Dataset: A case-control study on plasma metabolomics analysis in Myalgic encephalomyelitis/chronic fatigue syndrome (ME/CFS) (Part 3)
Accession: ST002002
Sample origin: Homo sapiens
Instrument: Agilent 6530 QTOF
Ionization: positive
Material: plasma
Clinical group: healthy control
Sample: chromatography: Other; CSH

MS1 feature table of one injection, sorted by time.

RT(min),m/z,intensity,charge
5.19,870.699,3.8e3,1
5.19,413.263,3.8e3,-
5.19,743.606,3.6e3,-
5.19,1286.397,3.2e3,1
5.20,886.582,4.3e3,1
5.20,800.621,3.7e3,1
5.20,866.623,2.4e3,-
5.21,648.519,6.0e3,1
5.21,426.203,2.6e3,-
5.21,592.442,2.3e3,-
5.21,890.542,4.5e3,-
5.21,236.166,4.5e3,-
5.21,464.378,3.4e3,-
5.21,206.095,3.3e3,-
5.21,1524.125,3.3e3,1
5.21,548.397,2.9e3,-
5.21,1574.157,2.4e3,1
5.22,445.366,5.8e3,1
5.22,866.526,4.8e3,1
5.22,242.121,4.7e3,-
5.22,770.557,2.9e3,-
5.22,901.670,2.8e3,1
5.22,591.439,2.7e3,-
5.22,923.484,2.6e3,-
5.22,512.499,2.2e3,-
5.23,1632.126,3.5e3,1
5.23,831.579,3.4e3,-
5.23,390.284,3.2e3,-
5.23,1602.168,3.0e3,1
5.23,1098.846,2.9e3,-
5.23,159.026,2.6e3,-
5.23,692.561,2.4e3,-
5.23,1500.105,2.1e3,-
5.24,1693.023,5.6e3,1
5.24,807.064,4.2e3,-
5.24,1530.135,3.3e3,1
5.24,1286.383,3.1e3,1
5.24,1573.145,3.0e3,1
5.24,381.280,2.9e3,-
5.24,152.049,2.6e3,-
5.24,1676.009,2.3e3,1
5.24,748.038,2.1e3,-
5.25,1591.144,4.1e3,-
5.25,151.095,3.9e3,-
5.25,924.481,3.7e3,-
5.25,480.395,3.2e3,-
5.25,891.547,3.1e3,-
5.25,136.068,2.5e3,-
5.26,188.055,8.6e3,-
5.26,1580.152,6.6e3,1
5.26,912.598,5.3e3,-
5.26,1576.159,5.1e3,1
5.26,922.482,4.0e3,-
5.26,165.112,3.9e3,-
5.26,1530.149,3.6e3,1
5.26,824.618,3.6e3,-
5.26,1099.853,2.9e3,-
5.26,308.206,2.3e3,-
5.26,629.545,2.2e3,-
5.26,1619.159,2.2e3,-
5.26,1604.166,2.2e3,-
5.26,552.430,5.3e3,1
5.26,1556.159,4.4e3,1
5.26,911.452,4.1e3,-
5.26,784.106,2.9e3,-
5.26,517.482,2.7e3,-
5.26,804.581,2.3e3,-
5.27,910.453,4.1e3,-
5.27,548.926,3.0e3,-
5.27,545.931,2.7e3,-
5.28,890.534,4.6e3,-
5.28,214.097,2.3e3,-
5.29,258.098,3.8e3,-
5.29,219.204,3.6e3,-
5.29,352.247,3.6e3,-
5.29,775.561,3.5e3,-
5.29,126.105,2.2e3,-
5.29,159.030,2.2e3,-
5.30,272.265,4.0e3,-
5.30,166.098,3.4e3,-
5.30,799.600,3.1e3,-
5.30,642.588,2.7e3,-
5.30,814.590,2.4e3,-
5.31,228.109,3.6e3,-
5.31,891.530,2.2e3,-
5.31,435.318,3.7e3,-
5.31,283.260,3.6e3,-
5.31,250.987,2.1e3,-
5.32,822.601,4.5e3,1
5.32,267.254,4.4e3,-
5.32,206.092,3.9e3,-
5.32,242.224,3.5e3,-
5.32,833.584,2.8e3,-
5.33,194.117,8.3e3,-
5.33,228.209,7.0e3,-
5.33,790.571,4.9e3,-
5.33,813.613,4.8e3,-
5.33,151.095,4.4e3,-
5.33,826.643,2.4e3,-
5.34,453.228,5.4e3,-
5.34,426.199,4.9e3,-
5.34,718.575,4.8e3,-
5.34,719.589,4.4e3,-
5.34,535.912,3.5e3,-
5.34,440.213,3.3e3,-
5.34,848.536,3.1e3,1
5.34,219.207,3.0e3,-
5.35,764.559,4.9e3,1
5.35,493.407,4.3e3,-
5.35,751.557,3.4e3,-
5.35,605.550,6.8e3,1
5.35,242.227,3.5e3,-
5.36,214.192,7.0e3,-
5.36,236.167,6.3e3,-
5.36,338.092,4.1e3,-
5.36,302.147,2.7e3,-
5.36,436.330,2.5e3,-
5.37,303.307,5.9e3,-
5.37,874.549,2.6e3,-
5.37,323.194,2.5e3,-
5.38,551.928,3.9e3,-
5.38,258.102,3.7e3,-
5.38,544.922,3.0e3,-
5.38,413.270,3.0e3,-
5.38,199.172,2.6e3,-
5.38,246.238,2.1e3,-
5.39,520.435,3.7e3,-
5.39,239.149,3.6e3,-
5.39,165.114,3.0e3,-
5.40,136.065,3.0e3,-
5.40,269.246,2.5e3,-
5.40,830.625,2.5e3,-
5.40,797.604,7.7e3,-
5.40,228.103,4.8e3,-
5.40,748.036,2.3e3,-
5.41,816.590,5.1e3,-
5.41,892.651,5.0e3,-
5.41,200.074,4.8e3,-
5.41,162.114,2.8e3,-
5.41,858.470,2.6e3,-
5.42,242.120,3.8e3,-
5.42,1628.202,3.8e3,1
5.42,550.419,3.2e3,-
5.42,914.540,2.7e3,-
5.43,813.603,4.9e3,-
5.43,1602.168,2.7e3,1
5.44,1578.179,4.6e3,1
5.44,464.377,3.7e3,-
5.44,606.972,3.5e3,-
5.44,1475.072,2.9e3,-
5.44,381.287,2.8e3,-
5.44,455.403,2.1e3,-
5.45,1278.908,9.0e3,1
5.45,1668.188,7.6e3,1
5.45,806.582,5.2e3,1
5.45,1644.195,5.0e3,1
5.45,1628.180,4.6e3,1
5.45,533.906,3.7e3,-
5.45,1250.870,3.7e3,1
5.45,747.581,3.6e3,-
5.45,1565.190,2.9e3,1
5.45,1562.157,2.8e3,-
5.45,242.229,2.7e3,-
5.45,1247.844,2.7e3,1
5.45,1528.160,2.4e3,-
5.45,1558.100,2.4e3,1
5.45,1618.159,2.4e3,1
5.45,300.145,6.9e3,-
5.45,861.628,5.0e3,-
5.45,1569.135,4.9e3,-
5.45,1235.838,4.8e3,1
5.45,228.106,4.3e3,-
5.45,1608.132,4.0e3,1
5.45,206.089,3.6e3,-
5.45,833.587,3.2e3,-
5.45,893.653,3.1e3,-
5.45,1584.127,2.4e3,-
5.45,855.477,2.4e3,-
5.45,1536.121,2.3e3,-
5.45,632.529,2.2e3,-
5.46,1524.074,8.5e3,1
5.46,1546.086,5.1e3,1
5.46,350.262,4.8e3,-
5.46,959.461,4.4e3,1
5.46,800.614,4.3e3,-
5.46,824.631,3.9e3,-
5.46,1501.092,3.7e3,-
5.46,911.433,2.7e3,-
5.46,144.984,2.5e3,-
5.46,219.207,2.5e3,-
5.46,301.290,2.5e3,-
5.46,450.362,2.4e3,-
5.46,562.509,2.2e3,-
5.47,236.165,5.3e3,-
5.47,283.261,3.9e3,-
5.47,1519.117,3.3e3,-
5.47,1561.134,3.0e3,-
5.47,789.502,2.9e3,-
5.48,860.614,7.7e3,-
5.48,1485.107,6.7e3,1
5.48,576.532,4.7e3,-
5.48,153.136,3.9e3,-
5.48,1548.056,2.3e3,-
5.49,1507.096,4.7e3,1
5.49,493.414,4.4e3,-
5.49,352.249,4.2e3,-
5.49,853.473,4.0e3,1
5.49,166.103,3.0e3,-
5.49,512.495,2.9e3,-
5.49,862.635,2.6e3,-
5.49,776.550,2.2e3,-
5.50,236.169,5.8e3,-
5.50,426.202,3.3e3,-
5.50,666.601,6.7e3,1
5.50,885.452,5.5e3,1
5.50,413.266,4.2e3,-
5.50,258.103,3.9e3,-
5.50,779.599,3.8e3,-
5.51,1533.120,5.2e3,1
5.51,200.074,4.5e3,-
5.51,272.267,3.8e3,-
5.51,464.373,3.2e3,-
5.51,242.125,3.2e3,-
5.51,162.117,2.4e3,-
5.52,1504.148,4.6e3,1
5.52,258.100,4.3e3,-
5.52,592.947,3.6e3,-
5.52,1075.853,3.5e3,-
5.52,1024.538,2.2e3,-
5.53,1528.162,6.9e3,1
5.53,1519.157,4.8e3,-
5.53,548.924,3.2e3,-
5.53,381.282,2.7e3,-
5.53,1514.137,2.2e3,-
5.54,700.528,7.8e3,1
5.54,1554.169,5.7e3,1
5.54,887.451,4.1e3,-
5.54,390.284,3.4e3,-
5.54,1262.397,2.6e3,1
5.54,1516.149,2.1e3,-
5.55,214.193,7.0e3,-
5.55,1559.177,4.4e3,1
5.55,1074.845,4.1e3,-
5.55,753.559,3.1e3,-
5.55,1540.169,2.3e3,1
5.55,1517.186,4.2e3,1
5.55,898.485,3.5e3,1
5.55,302.143,3.0e3,-
5.55,1587.134,2.9e3,-
5.56,877.675,3.8e3,-
5.56,1162.352,2.4e3,2
5.56,302.147,2.4e3,-
5.56,1525.148,2.4e3,-
5.57,783.066,6.1e3,-
5.57,1558.169,5.7e3,1
5.57,726.544,5.0e3,1
5.57,930.605,4.0e3,1
5.57,151.095,3.5e3,-
5.57,545.927,2.5e3,-
5.58,1592.157,8.0e3,1
5.58,828.612,5.3e3,1
5.58,822.603,3.2e3,-
5.58,1583.166,2.7e3,-
5.58,246.238,2.6e3,-
5.58,806.584,2.2e3,-
5.59,1695.039,6.1e3,1
5.59,1582.184,4.7e3,-
5.59,1568.172,4.2e3,1
5.59,1187.359,3.0e3,2
5.59,1552.146,2.9e3,1
5.59,1610.167,2.8e3,1
5.59,524.882,2.2e3,-
5.59,301.291,2.2e3,-
5.59,1607.184,2.1e3,1
5.60,1212.866,2.8e3,2
5.60,214.088,2.6e3,-
5.60,1660.164,2.5e3,-
5.60,1567.179,2.3e3,-
5.60,199.174,2.3e3,-
5.60,759.586,7.9e3,-
5.60,1684.155,5.0e3,1
5.60,242.121,4.4e3,-
5.60,230.140,4.0e3,-
5.60,807.581,3.9e3,2
5.60,1642.168,3.5e3,1
5.60,205.187,3.2e3,-
5.60,1604.185,2.8e3,1
5.60,1619.191,2.8e3,-
5.60,518.884,2.8e3,-
5.60,839.629,2.7e3,-
5.60,560.947,2.5e3,-
5.60,950.491,2.2e3,-
5.60,849.570,2.2e3,-
5.61,746.579,3.8e3,-
5.61,916.554,3.3e3,1
5.61,858.595,2.3e3,-
5.62,833.082,3.3e3,-
5.62,136.068,3.1e3,-
5.62,949.500,2.2e3,-
5.63,1646.194,7.7e3,1
5.63,1580.184,5.6e3,1
5.63,625.621,3.7e3,1
5.63,935.471,3.1e3,1
5.63,848.569,3.0e3,-
5.63,1686.153,2.7e3,-
5.63,846.640,2.7e3,-
5.63,1618.168,2.7e3,-
5.63,1124.860,2.5e3,1
5.63,773.588,2.4e3,-
5.63,668.662,2.4e3,-
5.63,748.038,2.3e3,-
5.63,948.499,2.2e3,-
5.64,538.517,5.8e3,1
5.65,892.543,5.1e3,1
5.65,303.310,5.0e3,-
5.65,654.599,3.6e3,1
5.65,283.263,3.1e3,-
5.65,758.581,8.5e3,-
5.65,819.627,4.8e3,-
5.65,821.615,3.9e3,-
5.65,998.293,3.4e3,1
5.65,166.099,3.3e3,-
5.66,300.288,7.0e3,-
5.66,606.974,3.5e3,-
5.66,520.504,3.4e3,-
5.66,548.921,3.1e3,-
5.66,924.012,2.9e3,-
5.66,246.240,2.8e3,-
5.66,766.579,2.3e3,-
5.67,821.081,2.1e3,-
5.68,480.401,3.2e3,-
5.68,1661.144,3.2e3,-
5.68,926.505,2.6e3,-
5.69,818.607,8.3e3,1
5.69,748.583,6.9e3,1
5.69,1582.200,6.2e3,1
5.69,1549.182,5.3e3,-
5.69,219.207,3.1e3,-
5.69,778.586,2.3e3,-
5.69,1607.198,2.2e3,-
5.70,784.604,7.0e3,-
5.70,798.613,5.1e3,-
5.70,903.690,4.3e3,-
5.70,927.503,2.8e3,-
5.70,1289.394,2.4e3,-
5.71,258.104,3.1e3,-
5.71,798.089,2.5e3,-
5.71,1231.356,2.4e3,2
5.71,1585.184,2.3e3,-
5.72,1201.374,5.4e3,2
5.72,824.581,3.9e3,1
5.72,1584.669,3.1e3,-
5.72,734.603,3.1e3,-
5.72,1260.337,2.1e3,2
5.73,1100.861,4.9e3,1
5.73,924.499,4.7e3,1
5.73,559.948,3.8e3,-
5.73,242.120,3.6e3,-
5.73,1288.407,3.6e3,-
5.73,533.901,3.4e3,-
5.73,350.261,3.2e3,-
5.73,904.694,2.7e3,-
5.73,984.459,2.7e3,-
5.73,1202.886,2.6e3,-
5.73,152.056,2.2e3,-
5.73,242.227,2.2e3,-
5.74,770.581,6.4e3,-
5.74,1554.150,4.5e3,1
5.74,281.164,2.7e3,-
5.74,850.571,2.2e3,-
5.75,892.559,5.3e3,1
5.75,230.138,3.9e3,-
5.75,1006.822,3.1e3,1
5.75,924.004,2.8e3,-
5.75,748.035,2.6e3,-
5.75,1050.548,2.3e3,-
5.75,1504.155,2.2e3,-
5.75,254.240,2.1e3,-
5.76,300.147,6.6e3,-
5.76,912.470,4.0e3,-
5.76,242.228,3.6e3,-
5.76,914.466,3.3e3,-
5.76,936.748,3.0e3,-
5.76,971.421,2.6e3,1
5.76,982.460,2.5e3,-
5.76,238.206,2.5e3,-
5.76,302.147,2.4e3,-
5.76,984.448,2.3e3,-
5.76,593.947,2.2e3,-
5.77,283.261,3.5e3,-
5.77,1289.412,3.1e3,1
5.77,219.206,2.9e3,-
5.78,658.542,4.4e3,1
5.78,776.609,4.3e3,1
5.78,493.407,4.2e3,-
5.78,153.135,3.9e3,-
5.78,772.617,2.9e3,-
5.78,742.629,2.8e3,-
5.78,743.629,2.4e3,-
5.79,820.620,9.0e3,1
